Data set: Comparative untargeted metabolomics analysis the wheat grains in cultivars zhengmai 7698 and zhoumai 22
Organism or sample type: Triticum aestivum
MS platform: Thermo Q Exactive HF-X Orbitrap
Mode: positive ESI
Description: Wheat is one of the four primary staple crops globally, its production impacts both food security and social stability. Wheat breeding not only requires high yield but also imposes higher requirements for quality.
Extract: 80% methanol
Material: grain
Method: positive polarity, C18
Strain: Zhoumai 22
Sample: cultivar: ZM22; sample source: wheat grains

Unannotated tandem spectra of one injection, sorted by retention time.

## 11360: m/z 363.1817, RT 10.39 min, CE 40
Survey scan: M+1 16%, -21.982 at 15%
strong (>30%): 90.9771 158.9641 226.9516 317.1979
medium (5-30%): 60.9585 81.0704 299.1871 300.9624 318.2019 331.2140 335.2084 363.1803
weak (<5%): 67.0548 95.0861 109.1017 335.2484 336.2147

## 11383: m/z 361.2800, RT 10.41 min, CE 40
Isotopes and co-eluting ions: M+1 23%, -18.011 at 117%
strong (>30%): 315.2077
medium (5-30%): 56.9655 82.9454 156.9548 296.1978 297.1991 300.9526 313.2060 314.2084 316.2044 329.2241 331.2160 332.2182 333.2117 333.2539
weak (<5%): 71.9523 328.2209 346.9712

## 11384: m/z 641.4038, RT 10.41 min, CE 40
strong (>30%): 90.9771 301.2112 641.4033
medium (5-30%): 226.9518 300.9627 437.1868 573.4148
weak (<5%): 92.8652 158.9644 301.1721 301.2517 302.2150 369.2002 418.3005 438.1876 488.3051 613.7977

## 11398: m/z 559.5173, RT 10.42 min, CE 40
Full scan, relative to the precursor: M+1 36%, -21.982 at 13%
strong (>30%): 559.5165
weak (<5%): 559.1329 559.2984 559.6732

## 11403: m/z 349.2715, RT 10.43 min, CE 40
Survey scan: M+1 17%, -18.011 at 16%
strong (>30%): 349.2701
medium (5-30%): 81.0703 123.0445 124.0480 300.9742
weak (<5%): 69.0705 85.0300 95.0860 97.9187 100.9154 125.0487 179.1430 232.8380

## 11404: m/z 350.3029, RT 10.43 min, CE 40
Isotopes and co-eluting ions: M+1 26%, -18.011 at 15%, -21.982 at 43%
strong (>30%): 350.3051
medium (5-30%): 319.1947 337.2052
weak (<5%): 56.9656 90.9773 218.8694 282.9060 299.0479 300.9456 300.9852 322.9173 322.9564

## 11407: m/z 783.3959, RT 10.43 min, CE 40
strong (>30%): 184.0734
medium (5-30%): 86.0969 125.0000 146.9818 185.0771
weak (<5%): 60.0815 71.0736 98.9846 724.4996

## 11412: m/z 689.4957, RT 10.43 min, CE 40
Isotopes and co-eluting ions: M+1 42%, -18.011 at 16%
strong (>30%): 689.4967
weak (<5%): 67.0548 81.0705 95.0860 184.0733 300.9590 353.2298 409.2537

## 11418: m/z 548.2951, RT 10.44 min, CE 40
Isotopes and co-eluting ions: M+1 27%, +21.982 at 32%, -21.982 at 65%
strong (>30%): 207.9983 341.3052 443.2524 461.2635 548.2940
medium (5-30%): 57.0707 67.0547 69.0703 71.0862 85.1013 86.0967 95.0856 104.1074 120.9664 184.0742 195.0033 300.9546 530.2808

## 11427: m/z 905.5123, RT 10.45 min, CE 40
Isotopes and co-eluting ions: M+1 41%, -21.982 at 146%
strong (>30%): 286.9904 905.5095
medium (5-30%): 124.9378 214.8672 268.9802 461.2010
weak (<5%): 67.0546 81.0702 95.0858 142.9480 214.8936 287.9931 300.9710 305.0011 463.2165 623.4999 625.5155

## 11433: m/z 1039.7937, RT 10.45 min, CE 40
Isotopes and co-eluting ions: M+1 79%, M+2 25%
strong (>30%): 214.0798 447.2869
medium (5-30%): 124.9376 214.0538 300.9807 437.2018 438.2053 760.4876 761.4940
weak (<5%): 129.8536 188.0463 198.9758 443.4467 447.3588 808.1644

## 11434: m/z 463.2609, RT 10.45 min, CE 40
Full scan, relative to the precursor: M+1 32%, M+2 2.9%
strong (>30%): 463.2548
weak (<5%): 81.0704 90.9771 103.9470 163.0360 184.8902 191.0323 300.9482 300.9848 403.2612 431.1712 435.2855 449.1979

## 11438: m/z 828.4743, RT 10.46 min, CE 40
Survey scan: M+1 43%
strong (>30%): 124.9376 184.0738 218.0974 437.2045 760.4836
medium (5-30%): 86.0968 300.9685 430.2107 594.0096 646.0380 761.4889
weak (<5%): 185.7801

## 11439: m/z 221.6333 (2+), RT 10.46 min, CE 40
strong (>30%): 90.9771 203.1068
medium (5-30%): 55.0550 58.0659 83.0134 96.0812 137.0598 138.0915 151.0753 157.1013 161.0963 165.0550 165.0912 167.0704 175.1119 179.0703 179.1071 300.9537

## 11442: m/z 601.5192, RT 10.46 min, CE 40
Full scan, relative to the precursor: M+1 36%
strong (>30%): 67.0549 81.0705 95.0860 601.5169
medium (5-30%): 55.0550 69.0706 79.0549 83.0861 91.0548 93.0704 97.1017 107.0859 109.1015 121.1015 123.1170 135.1170 263.2368 265.2527

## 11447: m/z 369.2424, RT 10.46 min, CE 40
strong (>30%): 301.2114
medium (5-30%): 90.9772 167.0703 203.1798 302.2149 369.2443
weak (<5%): 81.0706 93.0704 95.0860 107.0860 119.0857 121.1012 147.1171 207.1019 214.2408

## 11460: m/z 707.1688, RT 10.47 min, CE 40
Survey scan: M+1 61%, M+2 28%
strong (>30%): 707.1694
medium (5-30%): 132.1738 184.0740 300.9742 453.7519 599.5233 623.8379
weak (<5%): 52.0112

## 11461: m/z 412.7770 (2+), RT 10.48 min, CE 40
strong (>30%): 86.0970 301.1406 321.2101 339.2208 504.3448
medium (5-30%): 69.0705 81.0704 95.0861 97.0652 109.0651 124.9998 163.0156 189.0159 300.9684 322.2128 340.2233 353.2381 505.3488

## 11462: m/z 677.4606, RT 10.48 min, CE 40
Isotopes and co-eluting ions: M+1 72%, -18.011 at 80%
strong (>30%): 677.4608
medium (5-30%): 300.9478 319.1939 337.2037 365.1924
weak (<5%): 53.0133 56.9655 64.9779 65.0717 165.7953 184.0729 231.0780 301.0101 375.2188 421.2158 555.2015 563.3885

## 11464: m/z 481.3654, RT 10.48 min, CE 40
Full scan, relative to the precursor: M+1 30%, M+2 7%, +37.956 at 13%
strong (>30%): 449.3389
medium (5-30%): 450.3425 467.3494

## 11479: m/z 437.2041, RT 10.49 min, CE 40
strong (>30%): 301.2113 437.2012
medium (5-30%): 90.9771 124.9376 369.1988
weak (<5%): 158.9641 180.9644 214.9742 300.9602 302.2142 307.2796 405.2745

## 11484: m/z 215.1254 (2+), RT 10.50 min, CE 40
strong (>30%): 187.1120 215.1265
medium (5-30%): 131.0857 133.0649 145.1012 154.0781 159.1169 169.1012 172.0893 173.0961 173.1333 174.0681 183.0648 197.0968 200.0836 218.3295 221.6544 221.6781

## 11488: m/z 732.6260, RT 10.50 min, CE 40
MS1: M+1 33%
strong (>30%): 184.0736 306.2766 449.3389
medium (5-30%): 86.0969 124.9999 216.0797 216.1055 300.9733 307.2776 450.3436 732.6190
weak (<5%): 60.0814 62.9470 72.9028 152.9464 331.9442

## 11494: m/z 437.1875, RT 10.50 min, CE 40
strong (>30%): 90.9772 124.9377 301.2115
medium (5-30%): 180.9638 302.2154 307.2810 369.1989 405.2770
weak (<5%): 158.9639 300.9716

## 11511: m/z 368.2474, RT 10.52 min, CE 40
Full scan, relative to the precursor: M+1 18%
strong (>30%): 84.9601 340.2519 368.2466
medium (5-30%): 56.9655 301.2115 322.2416 338.2363 341.2548 358.2629
weak (<5%): 71.9524 102.9705 318.2104 320.2252 323.2431 336.2202 354.2688

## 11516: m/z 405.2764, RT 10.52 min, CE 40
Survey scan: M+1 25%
strong (>30%): 405.2764
medium (5-30%): 64.9781 200.9526
weak (<5%): 90.9772 145.0338 225.1446 300.9406 300.9835 341.2490

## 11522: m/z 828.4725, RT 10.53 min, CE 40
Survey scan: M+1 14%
strong (>30%): 124.9379 437.2040 760.4854
medium (5-30%): 86.0968 142.9477 184.0735 216.0773 216.1042 300.9681 438.2077 448.2193 761.4858
weak (<5%): 135.1157 145.1006 174.9977 200.2329 300.9330 510.1612

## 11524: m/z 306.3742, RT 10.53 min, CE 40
strong (>30%): 217.7460 300.9536 300.9868
medium (5-30%): 222.0100

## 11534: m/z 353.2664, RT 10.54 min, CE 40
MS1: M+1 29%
strong (>30%): 321.2100 339.2205 353.2692
medium (5-30%): 56.9645 214.0387 322.2097 340.2199 340.2532
weak (<5%): 56.9680 71.9513 80.9471 97.9665 110.9740

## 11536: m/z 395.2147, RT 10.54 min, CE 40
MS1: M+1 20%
strong (>30%): 327.2269
medium (5-30%): 90.9771 328.2302

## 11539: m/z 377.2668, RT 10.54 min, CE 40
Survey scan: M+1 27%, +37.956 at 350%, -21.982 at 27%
strong (>30%): 377.2659
medium (5-30%): 214.9156
weak (<5%): 64.9777 87.9971 90.9772 112.0286 145.8942 164.9309 214.8738 214.9485 278.1392 282.8220 300.9734 308.9727 317.2374 335.2460

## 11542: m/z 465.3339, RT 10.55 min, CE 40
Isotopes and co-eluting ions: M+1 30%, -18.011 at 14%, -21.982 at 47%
strong (>30%): 405.2762 465.3322
medium (5-30%): 146.0701 300.9515 321.2184 329.2332
weak (<5%): 121.0628 253.1561 322.2245 327.2264 328.2303 335.2320 349.2492 376.2766 389.2435 404.2687 406.2794 423.2859

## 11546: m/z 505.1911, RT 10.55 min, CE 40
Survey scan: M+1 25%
strong (>30%): 437.2035
medium (5-30%): 438.2067
weak (<5%): 86.0968 90.9771 124.9375 300.9676

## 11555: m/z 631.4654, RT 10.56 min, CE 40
strong (>30%): 327.2270
medium (5-30%): 300.9759
weak (<5%): 67.0548 81.0702 95.0854 328.2301 375.2518

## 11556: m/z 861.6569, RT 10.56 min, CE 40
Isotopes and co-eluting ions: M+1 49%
strong (>30%): 861.6568
medium (5-30%): 300.9501
weak (<5%): 145.0381 180.0444 283.0197 284.0207 465.2831 504.7948 509.1508 522.7578 711.0275 751.9469

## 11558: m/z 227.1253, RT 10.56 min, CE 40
strong (>30%): 90.9770
medium (5-30%): 158.9642

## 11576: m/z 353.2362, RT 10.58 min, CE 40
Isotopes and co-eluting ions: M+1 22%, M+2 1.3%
strong (>30%): 321.2101 339.2205
medium (5-30%): 56.9648 322.2136 340.2234
weak (<5%): 71.9517 110.9757 214.0797

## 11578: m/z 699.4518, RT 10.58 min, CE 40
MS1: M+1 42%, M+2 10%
strong (>30%): 327.2270
medium (5-30%): 328.2311 395.2145 631.4647 699.4511
weak (<5%): 90.9771 214.1496 214.1763 632.4685

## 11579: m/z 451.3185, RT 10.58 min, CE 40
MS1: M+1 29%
strong (>30%): 451.3173
medium (5-30%): 214.7824
weak (<5%): 64.9780 191.0680 300.9457 300.9854 339.2187

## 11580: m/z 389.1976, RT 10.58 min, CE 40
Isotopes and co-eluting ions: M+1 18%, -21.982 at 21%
strong (>30%): 389.1978
medium (5-30%): 300.9540 357.0685
weak (<5%): 64.9780 73.0474 76.9733 184.8895 325.2037 343.2136

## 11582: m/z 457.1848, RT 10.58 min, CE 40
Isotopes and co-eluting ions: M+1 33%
strong (>30%): 90.9771 327.2270 457.1806
medium (5-30%): 213.8341 389.1975
weak (<5%): 67.0549 81.0702 95.0860 109.1012 120.9665 213.8591 300.9494 300.9909 328.2316 337.2747

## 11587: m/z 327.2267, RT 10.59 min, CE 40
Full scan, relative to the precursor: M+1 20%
strong (>30%): 327.2268
weak (<5%): 214.1805 300.9747

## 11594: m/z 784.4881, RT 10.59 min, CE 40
strong (>30%): 184.0733
medium (5-30%): 86.0969 124.9377 125.0000
weak (<5%): 60.0815 71.0736 98.9845 142.9482 185.0773

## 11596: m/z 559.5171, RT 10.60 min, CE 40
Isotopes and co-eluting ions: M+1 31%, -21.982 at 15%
strong (>30%): 559.5169
weak (<5%): 214.0703 300.9463

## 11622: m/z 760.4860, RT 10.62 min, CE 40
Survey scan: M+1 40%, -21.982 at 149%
strong (>30%): 184.0733 437.2035 760.4818
medium (5-30%): 86.0969 124.9375 124.9999 142.9481
weak (<5%): 60.0815 98.9843 185.0767 198.9743 214.2165 430.2094 438.2076

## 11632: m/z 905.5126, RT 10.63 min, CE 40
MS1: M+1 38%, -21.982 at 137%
strong (>30%): 286.9903 905.5133
medium (5-30%): 124.9375 214.2572 268.9794
weak (<5%): 67.0549 69.0702 81.0705 93.0703 95.0858 142.9480 305.0021 461.2028 463.2171 623.4998

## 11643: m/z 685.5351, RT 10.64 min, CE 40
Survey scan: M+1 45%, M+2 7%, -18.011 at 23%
strong (>30%): 327.2272
medium (5-30%): 300.9622 328.2272 381.2969
weak (<5%): 69.0706 80.9505 95.0858 299.8757 327.1835 409.4997

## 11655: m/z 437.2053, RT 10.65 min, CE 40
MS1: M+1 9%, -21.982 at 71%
strong (>30%): 437.2008
medium (5-30%): 124.9377
weak (<5%): 64.9781 90.9770 180.9626 300.9491 301.2113

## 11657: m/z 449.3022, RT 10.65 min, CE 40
strong (>30%): 90.9771 381.2976
medium (5-30%): 300.9654 382.3011
weak (<5%): 189.0518 337.2126 403.2802

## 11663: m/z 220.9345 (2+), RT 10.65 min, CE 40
strong (>30%): 90.9771
medium (5-30%): 58.0659 138.0916 214.1804
weak (<5%): 96.0814 162.1284 214.1566 214.2067 300.9614

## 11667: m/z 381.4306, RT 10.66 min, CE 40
strong (>30%): 300.9688

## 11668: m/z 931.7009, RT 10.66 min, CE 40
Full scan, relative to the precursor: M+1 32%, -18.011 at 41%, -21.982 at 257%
strong (>30%): 931.7001
medium (5-30%): 67.0548 81.0703 300.9470
weak (<5%): 69.0704 79.0549 93.0702 95.0859 107.0854 192.9597 229.9396 286.6836 300.9888 315.3201 333.2025 374.8736 651.4536 710.7574

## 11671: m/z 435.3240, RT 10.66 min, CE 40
strong (>30%): 62.9824 214.2703 300.9671
medium (5-30%): 90.9771 123.8445 299.1971 403.4366

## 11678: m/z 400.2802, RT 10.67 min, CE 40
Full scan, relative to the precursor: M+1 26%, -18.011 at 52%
strong (>30%): 90.9771 332.2924
medium (5-30%): 215.0116 333.2971
weak (<5%): 214.9854 368.2458

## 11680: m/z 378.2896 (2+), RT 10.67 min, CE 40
strong (>30%): 378.2891
medium (5-30%): 56.9655 57.0707 71.0862 85.1017 112.0284 131.0017 149.0122 223.0490 245.1587 323.2258 341.2363 342.2396
weak (<5%): 95.0860 216.1257 350.2899 359.2471 415.2726

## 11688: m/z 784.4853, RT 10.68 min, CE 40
strong (>30%): 184.0733
medium (5-30%): 86.0969 124.9376 124.9999
weak (<5%): 60.0815 71.0736 142.9480 185.0770

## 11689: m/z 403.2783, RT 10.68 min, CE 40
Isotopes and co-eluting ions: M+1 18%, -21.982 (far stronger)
strong (>30%): 137.0186 329.2426 403.2776
medium (5-30%): 104.9941 330.2463
weak (<5%): 62.9837 90.9786 214.8513 214.8712 214.8918

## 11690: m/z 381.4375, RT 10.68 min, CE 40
strong (>30%): 215.2402
medium (5-30%): 300.9695

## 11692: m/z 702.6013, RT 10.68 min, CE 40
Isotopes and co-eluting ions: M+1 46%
strong (>30%): 90.9774 158.9649 184.0738 226.9535 300.9799 393.2990 702.6005
medium (5-30%): 55.9424 86.0971 300.9383 362.9265 366.2710 393.8899 394.2625

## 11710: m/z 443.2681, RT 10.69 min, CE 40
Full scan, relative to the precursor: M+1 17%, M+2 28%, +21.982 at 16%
strong (>30%): 323.2257 341.2362
medium (5-30%): 56.9655 342.2403 355.2516 359.2468 397.2623 443.2672
weak (<5%): 71.9526 112.9913 131.0016 324.2293 415.2705

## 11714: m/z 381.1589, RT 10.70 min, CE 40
strong (>30%): 62.5478 300.9678

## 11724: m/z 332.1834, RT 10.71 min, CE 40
strong (>30%): 300.9353 300.9792
medium (5-30%): 241.0720

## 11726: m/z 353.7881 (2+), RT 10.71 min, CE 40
strong (>30%): 353.7862
medium (5-30%): 56.9655 57.0706 71.0862 81.0703 85.1017 95.0860 131.0015 149.0122 220.6561 310.3108 321.2098 323.2252 339.2208 340.2235 341.2361 348.2575 366.2679

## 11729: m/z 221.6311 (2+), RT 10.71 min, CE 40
strong (>30%): 58.0659 90.9771
medium (5-30%): 81.0704 95.0860 96.0815 138.0916 215.6349
weak (<5%): 67.0546 109.1013 160.0753 162.1280

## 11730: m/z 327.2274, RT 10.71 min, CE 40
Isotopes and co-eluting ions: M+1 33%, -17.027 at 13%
strong (>30%): 327.2268
weak (<5%): 56.9656 89.0601 300.9791 310.3105 313.2045

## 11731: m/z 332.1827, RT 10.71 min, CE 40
strong (>30%): 62.4555 300.9638

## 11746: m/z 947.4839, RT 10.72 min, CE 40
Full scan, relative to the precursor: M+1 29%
strong (>30%): 214.0502 286.9902 879.4979
medium (5-30%): 67.0552 91.0543 124.9380 268.9810 287.0249 300.9426 300.9789 304.9997 308.9700 461.2020 859.6079 880.4985
weak (<5%): 79.0548 586.4173 825.5840

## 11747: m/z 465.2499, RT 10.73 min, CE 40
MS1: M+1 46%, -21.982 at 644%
strong (>30%): 198.9892 391.2131 465.2476
medium (5-30%): 97.0263 166.9635 180.9797 300.9713 329.2365 409.2214 419.2416 435.3574
weak (<5%): 90.9771 98.9056 104.8736 106.9502 142.9298 392.2159 423.2381

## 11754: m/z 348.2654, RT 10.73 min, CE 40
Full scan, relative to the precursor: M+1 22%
strong (>30%): 56.9654 96.9839 109.9914 128.0015 184.0645 215.2759 300.9605 344.2269 346.2396
medium (5-30%): 170.0491 179.1425 198.0811 212.0959 215.2488 266.1439 282.3113

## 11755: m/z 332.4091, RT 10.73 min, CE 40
strong (>30%): 300.9399 300.9815

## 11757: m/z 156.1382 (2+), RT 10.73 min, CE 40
strong (>30%): 69.0705 97.1016 139.1117 156.1384
medium (5-30%): 55.0550 57.0707 67.0549 81.0704 83.0497 86.0606 93.0704 95.0860 97.0653 100.0761 111.1171 114.0915 114.1280 121.1013

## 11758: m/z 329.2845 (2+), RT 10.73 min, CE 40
strong (>30%): 174.6325 183.6378 329.2841
medium (5-30%): 56.9655 175.1341 184.1395 190.6455 192.6432
weak (<5%): 57.0706 134.5830 143.5882 191.1479 193.1450 195.1463 199.6514 300.9818 349.7973 366.2690

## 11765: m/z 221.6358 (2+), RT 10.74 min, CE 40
strong (>30%): 58.0659 90.9771
medium (5-30%): 96.0813 138.0913 162.1277 215.6188
weak (<5%): 67.0549 81.0705 95.0860 109.1013 148.0757 160.0756 215.6440

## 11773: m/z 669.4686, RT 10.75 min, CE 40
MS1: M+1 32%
strong (>30%): 669.4675
weak (<5%): 55.9021 67.0547 81.0703 128.8344 149.8932 300.9634 316.3500 317.2071 335.2196
